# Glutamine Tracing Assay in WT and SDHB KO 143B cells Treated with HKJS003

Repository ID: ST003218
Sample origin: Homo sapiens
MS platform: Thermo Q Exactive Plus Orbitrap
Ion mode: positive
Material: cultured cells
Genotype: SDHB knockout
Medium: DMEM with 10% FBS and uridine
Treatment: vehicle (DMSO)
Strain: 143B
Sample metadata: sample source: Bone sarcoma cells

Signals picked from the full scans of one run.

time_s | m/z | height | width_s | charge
467 | 422.106 | 8.9e4 | 7 | -
467 | 174.088 | 8.4e4 | 12 | -
467 | 142.948 | 8.3e4 | 7 | -
467 | 216.981 | 8.3e4 | 10 | -
467 | 282.146 | 7.9e4 | 11 | -
467 | 182.033 | 7.7e4 | 35 | -
467 | 288.153 | 7.2e4 | 14 | -
467 | 75.094 | 7.0e4 | 62 | -
467 | 760.584 | 6.8e4 | 7 | -
467 | 254.985 | 5.5e4 | 7 | -
467 | 181.122 | 4.3e4 | 56 | -
467 | 150.092 | 4.1e4 | 46 | -
469 | 83.061 | 4.6e5 | 30 | -
469 | 176.092 | 4.1e5 | 11 | -
469 | 332.095 | 3.8e5 | 10 | -
469 | 286.140 | 3.4e5 | 9 | -
469 | 252.144 | 3.1e5 | 11 | -
469 | 274.187 | 2.9e5 | 11 | -
469 | 304.100 | 2.5e5 | 7 | -
469 | 390.105 | 2.5e5 | 7 | -
469 | 407.076 | 2.1e5 | 9 | -
469 | 244.079 | 1.6e5 | 7 | -
469 | 250.086 | 1.2e5 | 11 | -
469 | 120.074 | 1.1e5 | 7 | -
469 | 252.989 | 1.1e5 | 7 | -
469 | 226.177 | 9.6e4 | 10 | -
469 | 102.052 | 8.6e4 | 9 | -
469 | 120.056 | 8.6e4 | 10 | -
469 | 284.197 | 8.1e4 | 7 | -
469 | 193.095 | 8.0e4 | 9 | -
469 | 247.129 | 7.3e4 | 10 | -
469 | 173.041 | 7.1e4 | 7 | -
469 | 272.999 | 6.6e4 | 7 | -
469 | 216.065 | 6.5e4 | 6 | -
469 | 186.113 | 5.3e4 | 10 | -
469 | 167.107 | 5.3e4 | 13 | -
469 | 130.123 | 4.7e4 | 16 | -
469 | 223.169 | 3.3e4 | 14 | -
470 | 246.181 | 4.0e5 | 9 | -
470 | 380.151 | 3.4e5 | 9 | 1
